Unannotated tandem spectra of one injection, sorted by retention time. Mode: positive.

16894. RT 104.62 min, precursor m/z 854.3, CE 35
mz_values = np.array([821.5, 818.3, 810.0, 789.8, 786.8, 775.7, 768.7, 756.6, 754.8, 752.8, 750.6, 723.0, 721.3, 709.6, 698.5, 686.7, 684.8, 663.4, 650.3, 625.6, 591.5, 575.8, 553.4, 497.4, 475.6, 447.0, 356.0, 341.2])
intensity_values = np.array([562, 686, 655, 576, 723, 621, 706, 486, 839, 397, 999, 470, 700, 441, 434, 651, 410, 831, 411, 611, 971, 491, 537, 652, 969, 715, 477, 441])

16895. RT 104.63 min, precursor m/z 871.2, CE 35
mz_values = np.array([853.5, 839.0, 816.7, 812.7, 810.5, 804.9, 803.3, 782.8, 769.4, 767.6, 760.8, 716.9, 667.4, 658.8, 647.5, 641.9, 539.2, 506.9, 431.0, 360.5, 357.0, 345.3, 341.2, 339.2, 331.3, 295.3, 283.1, 254.0])
intensity_values = np.array([999, 323, 255, 275, 713, 327, 490, 275, 863, 607, 631, 659, 299, 348, 431, 381, 345, 382, 467, 311, 878, 374, 631, 598, 278, 407, 580, 281])

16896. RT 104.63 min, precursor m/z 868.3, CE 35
mz_values = np.array([849.7, 818.3, 810.5, 505.0, 448.4, 447.0, 432.1, 431.1, 429.0, 373.0, 371.9, 371.0, 359.0, 358.0, 357.1, 356.0, 355.1, 344.0, 343.0, 342.1, 325.2, 283.1, 282.1, 281.1, 268.9, 268.0, 266.9, 251.0])
intensity_values = np.array([365, 423, 224, 221, 185, 421, 249, 375, 229, 598, 327, 234, 377, 655, 999, 635, 734, 272, 270, 216, 188, 408, 463, 448, 223, 291, 576, 190])

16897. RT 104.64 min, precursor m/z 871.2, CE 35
mz_values = np.array([853.9, 851.8, 835.9, 827.8, 811.6, 800.4, 797.7, 796.9, 784.3, 783.5, 773.1, 771.9, 765.7, 757.8, 610.3, 547.3, 525.5, 517.7, 505.4, 493.2, 481.3, 448.1, 429.9, 388.1, 367.5, 357.7, 343.1, 268.3])
intensity_values = np.array([999, 189, 173, 422, 658, 231, 344, 175, 237, 402, 459, 189, 331, 200, 314, 314, 313, 198, 430, 259, 182, 380, 245, 236, 189, 333, 184, 219])

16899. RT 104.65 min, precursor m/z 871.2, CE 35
mz_values = np.array([853.9, 852.6, 835.2, 821.6, 813.7, 810.4, 798.9, 782.4, 780.5, 767.7, 757.4, 755.4, 729.9, 690.4, 681.9, 679.7, 649.6, 581.4, 559.7, 445.3, 375.1, 373.0, 358.9, 357.9, 357.1, 337.3, 325.3, 286.0])
intensity_values = np.array([749, 999, 676, 529, 852, 733, 447, 693, 358, 409, 494, 463, 424, 546, 390, 368, 358, 486, 400, 642, 384, 747, 362, 747, 488, 410, 537, 681])

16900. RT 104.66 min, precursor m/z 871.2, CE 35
mz_values = np.array([853.4, 841.7, 835.5, 828.0, 825.0, 814.8, 810.0, 791.3, 785.7, 781.5, 741.5, 713.6, 712.6, 696.9, 655.4, 634.1, 573.3, 569.2, 536.3, 448.2, 358.8, 356.2, 353.5, 347.4, 345.2, 344.0, 293.1, 281.2])
intensity_values = np.array([458, 435, 471, 650, 432, 430, 875, 443, 999, 571, 626, 690, 392, 415, 465, 485, 579, 375, 403, 349, 463, 460, 643, 456, 406, 470, 402, 362])

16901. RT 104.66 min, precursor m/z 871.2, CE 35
mz_values = np.array([842.0, 836.9, 828.1, 815.6, 812.6, 798.6, 756.5, 743.9, 735.3, 733.4, 715.8, 707.6, 671.6, 669.4, 668.5, 570.6, 560.4, 557.9, 544.2, 532.5, 515.8, 399.1, 364.1, 357.1, 351.5, 308.2, 270.1, 258.2])
intensity_values = np.array([602, 284, 315, 235, 999, 315, 387, 176, 214, 235, 617, 195, 675, 224, 329, 345, 257, 489, 328, 387, 316, 173, 214, 266, 178, 451, 235, 240])

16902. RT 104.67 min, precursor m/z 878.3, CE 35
mz_values = np.array([860.6, 859.6, 843.4, 841.9, 831.3, 810.1, 803.3, 799.8, 798.7, 789.1, 786.5, 772.6, 731.3, 711.0, 675.5, 661.7, 631.2, 629.3, 606.8, 557.8, 531.8, 530.4, 521.2, 493.6, 451.5, 429.5, 388.4, 333.3])
intensity_values = np.array([823, 234, 547, 235, 766, 999, 411, 208, 277, 588, 562, 220, 209, 207, 373, 705, 382, 398, 236, 209, 236, 415, 303, 603, 629, 346, 261, 221])

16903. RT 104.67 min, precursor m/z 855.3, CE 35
mz_values = np.array([837.7, 836.8, 824.6, 818.7, 810.9, 797.6, 796.8, 773.8, 733.4, 705.5, 697.4, 689.6, 679.8, 617.6, 580.5, 564.3, 540.3, 531.4, 528.5, 525.6, 513.6, 492.7, 490.2, 481.3, 416.3, 405.3, 356.2, 310.2])
intensity_values = np.array([999, 390, 437, 432, 244, 356, 348, 168, 399, 301, 544, 439, 610, 208, 569, 180, 198, 321, 263, 466, 427, 263, 197, 257, 371, 195, 240, 334])

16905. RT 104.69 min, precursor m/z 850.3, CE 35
mz_values = np.array([850.5, 849.9, 833.0, 831.3, 803.3, 800.7, 789.9, 786.6, 782.5, 776.1, 679.4, 656.1, 633.6, 623.8, 571.5, 521.4, 519.1, 509.4, 486.4, 451.2, 444.8, 419.0, 409.0, 393.4, 389.6, 323.2, 297.3, 281.3])
intensity_values = np.array([189, 209, 645, 999, 210, 360, 720, 297, 488, 484, 269, 319, 201, 357, 338, 300, 742, 249, 238, 396, 583, 417, 298, 269, 269, 347, 190, 692])

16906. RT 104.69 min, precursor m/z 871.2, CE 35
mz_values = np.array([870.9, 852.9, 837.2, 820.6, 812.6, 803.6, 755.6, 753.8, 739.7, 724.5, 679.3, 669.7, 653.7, 651.4, 641.7, 640.6, 593.3, 574.2, 552.8, 507.1, 489.5, 464.3, 358.1, 357.1, 330.9, 329.0, 309.4, 270.5])
intensity_values = np.array([350, 920, 239, 246, 599, 298, 245, 245, 258, 239, 252, 350, 218, 284, 277, 212, 550, 221, 213, 383, 251, 206, 999, 679, 212, 306, 279, 325])

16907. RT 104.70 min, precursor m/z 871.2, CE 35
mz_values = np.array([855.2, 854.4, 841.6, 826.9, 796.7, 793.8, 777.5, 770.2, 741.6, 740.4, 727.5, 694.5, 684.5, 673.4, 658.0, 657.3, 630.1, 619.5, 582.9, 533.1, 529.1, 478.6, 369.4, 361.0, 338.7, 307.2, 262.7, 249.0])
intensity_values = np.array([252, 999, 420, 200, 366, 252, 345, 210, 253, 253, 179, 459, 199, 201, 190, 389, 339, 179, 369, 193, 203, 178, 217, 386, 185, 334, 458, 251])

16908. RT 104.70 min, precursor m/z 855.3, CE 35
mz_values = np.array([837.6, 818.3, 809.6, 797.9, 793.8, 787.9, 787.0, 781.2, 768.6, 767.1, 764.5, 751.7, 739.6, 728.2, 645.5, 608.4, 599.4, 587.9, 565.4, 530.1, 501.3, 497.5, 496.5, 471.5, 451.3, 431.4, 359.2, 348.9])
intensity_values = np.array([637, 305, 202, 999, 170, 138, 254, 281, 138, 163, 144, 126, 240, 170, 196, 132, 151, 165, 138, 171, 177, 139, 170, 228, 211, 247, 457, 217])

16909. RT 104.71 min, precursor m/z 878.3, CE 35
mz_values = np.array([860.5, 859.8, 833.6, 831.7, 817.9, 814.7, 811.4, 802.1, 764.7, 729.6, 727.5, 717.5, 703.4, 685.3, 677.5, 673.1, 635.3, 607.5, 599.6, 565.3, 561.5, 548.6, 542.5, 401.0, 335.3, 281.5, 252.9, 249.2])
intensity_values = np.array([256, 999, 251, 291, 418, 185, 371, 371, 186, 130, 446, 114, 228, 187, 175, 204, 143, 107, 123, 122, 307, 163, 150, 257, 137, 136, 195, 150])

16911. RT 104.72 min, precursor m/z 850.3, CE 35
mz_values = np.array([832.5, 831.4, 821.5, 791.5, 789.6, 782.6, 775.5, 772.5, 766.6, 762.9, 761.7, 759.6, 754.8, 735.4, 715.9, 707.5, 705.3, 701.5, 659.8, 593.7, 509.4, 505.5, 503.1, 436.3, 397.4, 383.5, 349.8, 281.0])
intensity_values = np.array([212, 826, 279, 319, 252, 367, 251, 195, 399, 199, 280, 261, 214, 328, 309, 358, 223, 274, 260, 386, 209, 278, 401, 329, 319, 279, 388, 999])

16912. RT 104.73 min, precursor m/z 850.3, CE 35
mz_values = np.array([834.6, 833.8, 832.8, 832.2, 804.4, 801.4, 793.8, 792.6, 783.2, 769.3, 737.7, 719.5, 672.6, 665.1, 663.6, 642.1, 600.3, 561.2, 543.4, 519.2, 516.3, 499.2, 489.5, 445.1, 355.6, 281.2, 267.0, 261.4])
intensity_values = np.array([291, 701, 499, 353, 217, 999, 224, 219, 528, 369, 267, 278, 436, 237, 284, 218, 360, 223, 257, 265, 227, 533, 251, 365, 772, 314, 273, 374])

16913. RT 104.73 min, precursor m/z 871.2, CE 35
mz_values = np.array([855.8, 854.6, 853.2, 829.6, 826.4, 823.4, 815.2, 813.5, 812.4, 810.8, 799.3, 779.4, 756.9, 729.8, 715.5, 623.5, 610.0, 596.6, 583.8, 541.5, 523.2, 493.0, 463.4, 448.8, 445.3, 421.4, 349.1, 301.2])
intensity_values = np.array([536, 999, 213, 224, 245, 196, 403, 230, 527, 213, 198, 286, 196, 205, 237, 229, 237, 343, 212, 278, 196, 246, 304, 376, 190, 263, 228, 201])

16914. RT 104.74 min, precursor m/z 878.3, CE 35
mz_values = np.array([859.4, 847.7, 829.1, 828.3, 817.9, 812.6, 810.4, 802.6, 789.3, 787.0, 786.3, 782.8, 779.6, 759.4, 717.3, 649.6, 643.7, 624.7, 600.3, 595.7, 577.4, 573.2, 521.3, 507.5, 488.5, 485.1, 355.4, 319.4])
intensity_values = np.array([686, 371, 168, 281, 330, 298, 345, 141, 999, 171, 347, 381, 123, 501, 205, 227, 335, 299, 151, 242, 205, 427, 165, 909, 247, 356, 152, 311])

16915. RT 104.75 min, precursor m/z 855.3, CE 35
mz_values = np.array([837.4, 836.4, 818.3, 809.7, 797.6, 795.7, 794.7, 787.4, 780.7, 753.5, 745.3, 599.6, 589.3, 573.2, 504.9, 497.5, 477.5, 449.1, 405.5, 357.4, 356.8, 342.9, 329.2, 315.4, 313.1, 312.1, 283.2, 281.1])
intensity_values = np.array([504, 343, 342, 247, 287, 570, 309, 373, 224, 286, 500, 204, 793, 301, 415, 444, 342, 374, 231, 815, 505, 298, 451, 240, 383, 222, 239, 999])

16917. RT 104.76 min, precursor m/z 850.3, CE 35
mz_values = np.array([832.7, 832.0, 821.8, 818.7, 804.3, 800.4, 789.8, 761.5, 756.4, 745.2, 723.4, 719.5, 717.9, 676.4, 665.5, 617.5, 573.3, 566.7, 521.4, 513.3, 467.3, 465.4, 439.0, 427.2, 417.4, 400.5, 370.8, 326.4])
intensity_values = np.array([895, 590, 543, 999, 327, 394, 517, 516, 328, 367, 529, 341, 301, 261, 557, 246, 314, 300, 428, 294, 286, 300, 548, 394, 340, 476, 482, 327])

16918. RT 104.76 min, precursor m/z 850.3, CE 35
mz_values = np.array([833.8, 832.6, 819.4, 805.2, 804.4, 801.6, 783.6, 782.2, 775.6, 759.6, 755.6, 703.2, 690.4, 679.5, 678.6, 559.7, 502.1, 481.4, 475.5, 458.3, 431.6, 401.5, 373.3, 371.7, 360.9, 356.1, 355.0, 265.9])
intensity_values = np.array([392, 629, 499, 469, 232, 859, 217, 268, 318, 448, 438, 279, 254, 405, 254, 245, 339, 613, 311, 254, 362, 304, 254, 401, 261, 543, 999, 251])

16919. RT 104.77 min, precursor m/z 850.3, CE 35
mz_values = np.array([834.6, 817.5, 815.5, 784.8, 777.4, 766.6, 763.4, 756.8, 749.1, 748.2, 675.1, 661.9, 616.2, 586.5, 585.1, 566.8, 557.6, 547.2, 388.5, 359.3, 357.1, 356.0, 355.3, 345.3, 342.3, 282.4, 267.1, 255.1])
intensity_values = np.array([340, 165, 564, 999, 160, 303, 152, 243, 164, 356, 223, 289, 175, 154, 171, 238, 269, 253, 231, 153, 590, 485, 669, 165, 179, 243, 275, 225])

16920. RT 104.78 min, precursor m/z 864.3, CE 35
mz_values = np.array([845.1, 833.5, 821.1, 819.5, 818.5, 814.1, 797.7, 725.5, 718.6, 714.5, 607.8, 602.9, 581.1, 557.5, 518.6, 503.0, 460.8, 444.9, 429.0, 409.9, 371.0, 358.6, 354.9, 341.3, 298.9, 281.0, 267.1, 249.1])
intensity_values = np.array([47, 111, 52, 89, 47, 163, 56, 63, 110, 90, 88, 46, 66, 97, 158, 287, 56, 253, 222, 58, 533, 71, 999, 106, 62, 220, 111, 49])

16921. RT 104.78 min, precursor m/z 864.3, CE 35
mz_values = np.array([815.5, 814.7, 520.1, 518.8, 504.0, 503.0, 445.9, 445.0, 430.1, 429.0, 372.0, 370.9, 356.1, 355.0, 342.1, 341.0, 327.1, 326.0, 325.1, 299.8, 296.9, 282.1, 281.0, 268.0, 266.9, 265.1, 251.9, 250.9])
intensity_values = np.array([53, 71, 41, 60, 50, 92, 152, 230, 154, 325, 181, 427, 334, 999, 144, 314, 42, 33, 86, 42, 66, 213, 410, 78, 299, 49, 34, 103])

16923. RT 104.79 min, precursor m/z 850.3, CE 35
mz_values = np.array([833.8, 832.8, 823.8, 815.5, 804.4, 801.3, 784.0, 769.7, 765.6, 751.5, 719.5, 650.9, 645.5, 635.5, 629.2, 612.5, 605.6, 599.3, 487.6, 445.1, 397.3, 371.9, 355.3, 337.9, 337.2, 283.3, 282.3, 271.0])
intensity_values = np.array([478, 621, 189, 463, 325, 999, 562, 164, 216, 176, 337, 186, 273, 466, 305, 254, 318, 188, 210, 201, 162, 324, 653, 175, 208, 170, 208, 214])

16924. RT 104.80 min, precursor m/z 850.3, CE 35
mz_values = np.array([834.3, 833.6, 819.2, 807.6, 802.7, 785.0, 780.2, 773.8, 744.6, 735.3, 704.5, 675.2, 668.1, 657.8, 645.7, 639.4, 629.1, 620.6, 613.5, 578.2, 504.3, 467.3, 460.1, 357.2, 356.2, 354.9, 281.0, 267.8])
intensity_values = np.array([229, 999, 340, 366, 364, 395, 427, 261, 221, 290, 299, 320, 282, 257, 276, 261, 253, 404, 631, 271, 653, 211, 224, 426, 396, 558, 216, 247])

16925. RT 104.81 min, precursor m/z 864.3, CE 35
mz_values = np.array([814.5, 519.0, 503.0, 444.9, 429.0, 415.1, 370.9, 355.1, 341.0, 327.0, 325.0, 298.7, 281.1, 267.1, 265.1, 251.0, 249.0])
intensity_values = np.array([103, 65, 181, 347, 386, 54, 470, 999, 286, 37, 141, 50, 571, 325, 50, 118, 45])

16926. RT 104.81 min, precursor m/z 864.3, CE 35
mz_values = np.array([815.1, 519.1, 504.0, 503.1, 446.0, 445.0, 430.1, 429.1, 372.0, 370.9, 358.7, 356.1, 355.0, 342.2, 341.0, 327.2, 326.3, 325.1, 298.3, 297.1, 284.9, 282.1, 281.1, 268.0, 267.2, 266.6, 251.0, 248.9])
intensity_values = np.array([118, 62, 93, 135, 81, 309, 118, 228, 198, 323, 51, 380, 999, 148, 248, 46, 85, 72, 40, 44, 59, 69, 421, 93, 210, 116, 135, 38])

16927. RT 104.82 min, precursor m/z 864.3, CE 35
mz_values = np.array([503.9, 502.9, 446.9, 445.9, 444.9, 431.0, 430.1, 428.9, 373.0, 372.0, 371.1, 357.1, 356.0, 355.1, 342.1, 341.0, 327.0, 326.0, 325.0, 296.9, 283.1, 282.1, 281.0, 269.1, 268.0, 267.0, 251.0, 249.1])
intensity_values = np.array([156, 143, 117, 156, 381, 115, 184, 270, 115, 262, 405, 332, 556, 999, 245, 227, 82, 117, 146, 86, 119, 212, 402, 91, 132, 308, 115, 76])

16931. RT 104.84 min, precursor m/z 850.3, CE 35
mz_values = np.array([833.4, 802.3, 793.4, 791.5, 787.6, 748.2, 740.6, 689.3, 681.5, 679.2, 662.5, 660.9, 649.5, 634.1, 607.4, 599.3, 582.0, 573.5, 549.5, 409.1, 355.2, 341.3, 339.3, 326.4, 325.1, 281.2, 269.0, 267.0])
intensity_values = np.array([566, 449, 375, 542, 382, 385, 397, 344, 326, 352, 506, 271, 373, 514, 496, 461, 271, 391, 334, 480, 300, 614, 425, 440, 305, 809, 397, 999])

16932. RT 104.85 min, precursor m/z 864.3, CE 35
mz_values = np.array([846.7, 845.8, 836.5, 820.7, 818.2, 807.7, 789.0, 767.8, 748.1, 681.3, 666.3, 650.6, 636.8, 627.5, 589.6, 502.9, 444.8, 429.2, 418.3, 405.7, 371.1, 355.1, 325.3, 295.1, 281.0, 267.0, 265.2, 250.9])
intensity_values = np.array([360, 415, 111, 189, 223, 94, 152, 243, 330, 93, 272, 474, 168, 105, 115, 280, 313, 226, 205, 199, 157, 999, 348, 96, 643, 280, 215, 784])

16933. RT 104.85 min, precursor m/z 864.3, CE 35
mz_values = np.array([815.5, 814.8, 576.7, 519.8, 504.0, 502.8, 445.9, 445.0, 430.0, 429.1, 371.9, 370.9, 356.1, 355.1, 342.0, 341.0, 326.9, 326.0, 324.9, 298.2, 296.7, 282.0, 281.0, 268.1, 266.9, 251.9, 251.1, 249.0])
intensity_values = np.array([126, 85, 60, 34, 142, 95, 159, 230, 116, 232, 187, 266, 242, 999, 123, 228, 39, 65, 61, 37, 55, 83, 381, 52, 332, 49, 64, 63])

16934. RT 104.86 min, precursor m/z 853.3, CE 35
mz_values = np.array([836.1, 834.6, 817.3, 803.4, 785.5, 767.7, 755.3, 705.1, 697.5, 631.5, 621.3, 595.3, 524.2, 431.6, 429.2, 425.4, 424.2, 389.3, 357.0, 356.1, 355.2, 342.1, 327.0, 298.9, 287.4, 282.8, 282.1, 281.2])
intensity_values = np.array([361, 999, 299, 486, 268, 312, 187, 229, 220, 304, 295, 184, 229, 317, 182, 251, 202, 220, 277, 448, 684, 331, 189, 211, 220, 183, 244, 327])

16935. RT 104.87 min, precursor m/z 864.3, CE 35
mz_values = np.array([816.0, 503.9, 503.0, 445.9, 445.0, 431.1, 430.0, 429.0, 373.0, 372.0, 370.9, 357.0, 356.0, 355.0, 342.1, 341.0, 326.9, 326.1, 325.2, 296.8, 283.1, 282.0, 281.0, 269.0, 268.0, 267.0, 252.1, 251.0])
intensity_values = np.array([104, 135, 111, 206, 231, 89, 201, 231, 88, 223, 267, 225, 514, 999, 141, 210, 62, 67, 114, 74, 91, 186, 430, 89, 132, 302, 64, 72])

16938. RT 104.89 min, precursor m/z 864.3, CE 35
mz_values = np.array([816.5, 815.7, 503.1, 447.0, 445.9, 444.9, 431.0, 429.9, 429.0, 373.0, 372.0, 370.9, 357.1, 356.1, 355.0, 342.1, 341.0, 327.1, 326.1, 325.1, 297.0, 283.0, 282.1, 281.1, 269.0, 268.0, 267.1, 251.0])
intensity_values = np.array([114, 117, 112, 166, 303, 280, 155, 256, 300, 137, 270, 342, 330, 764, 999, 177, 296, 93, 88, 115, 98, 90, 273, 603, 101, 113, 314, 96])

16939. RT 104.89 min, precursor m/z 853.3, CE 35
mz_values = np.array([821.6, 817.9, 817.0, 803.3, 789.5, 771.5, 688.1, 664.6, 645.9, 634.4, 576.3, 525.3, 507.0, 506.0, 504.1, 357.1, 356.1, 354.9, 343.1, 325.3, 302.9, 296.8, 283.1, 281.9, 281.2, 269.0, 254.1, 250.9])
intensity_values = np.array([345, 329, 853, 310, 309, 242, 221, 268, 320, 305, 252, 309, 230, 304, 299, 999, 894, 307, 298, 336, 304, 233, 403, 330, 263, 377, 236, 377])

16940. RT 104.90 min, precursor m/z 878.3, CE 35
mz_values = np.array([878.7, 861.6, 847.7, 842.5, 829.6, 818.5, 816.0, 815.2, 797.8, 769.4, 749.2, 735.7, 729.4, 710.4, 692.9, 665.5, 643.4, 617.2, 597.9, 592.9, 527.2, 511.2, 486.2, 450.4, 425.4, 393.0, 371.0, 256.2])
intensity_values = np.array([318, 771, 471, 733, 644, 418, 599, 619, 999, 608, 302, 395, 440, 434, 609, 328, 868, 368, 454, 386, 649, 384, 350, 739, 487, 488, 402, 406])

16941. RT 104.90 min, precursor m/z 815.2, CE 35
mz_values = np.array([796.8, 770.5, 769.5, 765.5, 758.7, 757.9, 756.7, 754.0, 750.4, 741.7, 741.0, 726.7, 713.7, 711.7, 704.0, 685.2, 666.1, 619.9, 594.4, 533.1, 444.3, 429.5, 399.3, 369.5, 366.2, 361.6, 331.4, 302.0])
intensity_values = np.array([999, 147, 322, 147, 118, 235, 147, 315, 120, 396, 176, 108, 260, 185, 215, 156, 740, 108, 468, 197, 226, 176, 507, 206, 186, 109, 157, 186])

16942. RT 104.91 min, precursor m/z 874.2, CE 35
mz_values = np.array([856.6, 855.4, 842.2, 841.4, 828.4, 815.6, 813.7, 812.4, 811.6, 785.5, 775.0, 759.7, 743.4, 718.3, 714.1, 702.0, 673.5, 662.4, 637.4, 627.4, 586.6, 583.3, 573.2, 545.8, 544.5, 503.5, 313.1, 277.5])
intensity_values = np.array([777, 999, 662, 555, 117, 324, 838, 164, 193, 136, 134, 221, 602, 392, 416, 278, 389, 240, 216, 271, 239, 332, 186, 186, 201, 228, 124, 270])

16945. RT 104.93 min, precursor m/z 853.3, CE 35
mz_values = np.array([835.5, 817.5, 816.6, 799.7, 795.7, 792.5, 787.4, 785.3, 783.5, 771.4, 767.6, 745.5, 727.3, 718.9, 603.1, 446.0, 431.0, 389.7, 373.0, 372.1, 358.1, 357.0, 356.0, 343.0, 283.1, 281.0, 269.1, 267.0])
intensity_values = np.array([593, 892, 539, 652, 425, 622, 557, 630, 385, 361, 448, 382, 439, 430, 469, 532, 554, 906, 310, 343, 324, 761, 999, 408, 496, 875, 308, 370])

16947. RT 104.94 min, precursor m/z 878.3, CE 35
mz_values = np.array([861.7, 860.7, 851.3, 847.9, 843.8, 829.5, 821.7, 819.6, 818.7, 814.8, 797.7, 793.3, 771.6, 758.5, 755.5, 751.5, 744.4, 671.0, 666.7, 662.2, 657.6, 597.4, 595.9, 554.5, 531.5, 355.2, 341.2, 283.3])
intensity_values = np.array([220, 831, 247, 227, 348, 999, 160, 356, 540, 162, 544, 390, 410, 153, 416, 201, 193, 255, 404, 220, 193, 176, 384, 279, 137, 237, 221, 254])

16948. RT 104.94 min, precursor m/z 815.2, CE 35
mz_values = np.array([798.1, 796.7, 768.5, 757.5, 755.6, 753.5, 747.4, 735.3, 726.2, 705.7, 686.6, 674.5, 668.3, 609.7, 600.8, 594.2, 547.4, 540.2, 529.3, 519.3, 501.0, 488.2, 483.3, 468.3, 365.2, 354.0, 313.0, 299.0])
intensity_values = np.array([143, 999, 83, 154, 65, 56, 83, 57, 88, 51, 56, 134, 75, 175, 57, 79, 103, 62, 142, 216, 76, 303, 94, 99, 75, 102, 56, 166])

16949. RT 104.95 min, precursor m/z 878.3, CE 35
mz_values = np.array([862.4, 861.6, 830.1, 823.7, 819.5, 815.6, 812.7, 812.1, 777.5, 773.2, 749.3, 740.6, 737.7, 732.8, 705.1, 693.6, 680.5, 629.1, 624.0, 615.7, 608.3, 595.2, 577.4, 517.3, 506.4, 485.3, 429.7, 323.2])
intensity_values = np.array([296, 500, 320, 338, 311, 646, 999, 579, 250, 232, 302, 245, 231, 258, 554, 277, 427, 259, 572, 233, 436, 223, 445, 453, 242, 276, 228, 223])

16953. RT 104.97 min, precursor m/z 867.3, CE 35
mz_values = np.array([849.8, 817.6, 816.6, 505.0, 447.7, 446.9, 446.0, 444.9, 430.9, 430.1, 428.9, 373.0, 372.0, 370.9, 358.1, 357.0, 356.0, 355.0, 342.0, 340.9, 327.0, 325.0, 283.0, 282.1, 281.1, 269.0, 268.1, 267.0])
intensity_values = np.array([151, 473, 300, 266, 148, 235, 219, 260, 254, 326, 177, 345, 363, 423, 296, 742, 999, 877, 209, 150, 157, 149, 170, 380, 550, 225, 215, 380])

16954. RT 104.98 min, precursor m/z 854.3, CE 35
mz_values = np.array([836.6, 835.6, 818.7, 808.1, 796.9, 786.4, 776.9, 768.7, 767.5, 765.3, 721.5, 703.6, 693.5, 653.7, 651.6, 650.6, 625.1, 615.6, 551.0, 447.0, 373.0, 356.2, 355.1, 327.2, 282.9, 281.2, 269.1, 268.1])
intensity_values = np.array([999, 970, 351, 425, 317, 515, 374, 572, 502, 561, 550, 642, 339, 332, 303, 316, 316, 338, 318, 563, 373, 686, 375, 652, 946, 514, 525, 343])

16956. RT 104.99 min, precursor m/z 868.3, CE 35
mz_values = np.array([819.1, 818.1, 782.5, 504.9, 475.7, 449.0, 447.1, 433.0, 432.1, 431.0, 374.9, 372.9, 372.0, 359.0, 358.3, 357.0, 356.1, 355.2, 342.9, 342.2, 326.9, 299.0, 283.0, 282.2, 281.0, 269.1, 267.0, 249.0])
intensity_values = np.array([121, 400, 91, 158, 78, 85, 193, 92, 125, 162, 77, 249, 243, 182, 303, 999, 179, 414, 123, 120, 140, 131, 317, 276, 509, 298, 179, 130])

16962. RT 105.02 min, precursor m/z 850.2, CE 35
mz_values = np.array([815.6, 767.4, 745.0, 577.8, 519.9, 518.9, 503.4, 502.6, 446.0, 372.0, 371.0, 356.3, 355.7, 281.1, 268.8, 249.1])
intensity_values = np.array([999, 87, 239, 323, 154, 120, 225, 187, 86, 508, 224, 156, 756, 686, 182, 146])

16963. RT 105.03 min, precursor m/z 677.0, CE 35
mz_values = np.array([627.6, 609.4, 293.1])
intensity_values = np.array([525, 999, 316])

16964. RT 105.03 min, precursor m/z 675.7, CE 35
mz_values = np.array([613.8, 423.5])
intensity_values = np.array([999, 281])

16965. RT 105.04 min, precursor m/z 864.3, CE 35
mz_values = np.array([814.7, 503.3, 445.0, 429.1, 355.0, 341.1, 339.0, 309.4, 284.8, 281.1, 267.3])
intensity_values = np.array([54, 189, 91, 182, 999, 129, 115, 88, 159, 225, 107])

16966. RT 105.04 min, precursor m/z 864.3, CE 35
mz_values = np.array([833.3, 561.8, 519.0, 372.2, 370.9, 355.9, 354.9, 325.2, 299.0, 266.9, 265.0])
intensity_values = np.array([746, 406, 308, 443, 123, 156, 468, 999, 347, 291, 307])

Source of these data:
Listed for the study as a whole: Daucus carota, Capsicum annuum, Malus pumila, Brassica oleracea var. italica
Acquired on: LTQ-FT (Thermo Fisher Scientific)
Sample: organism: Brassica rapa var. pekinensis; isolate: KDRI2022_SE62_KP005; tissue: shoot
Dataset: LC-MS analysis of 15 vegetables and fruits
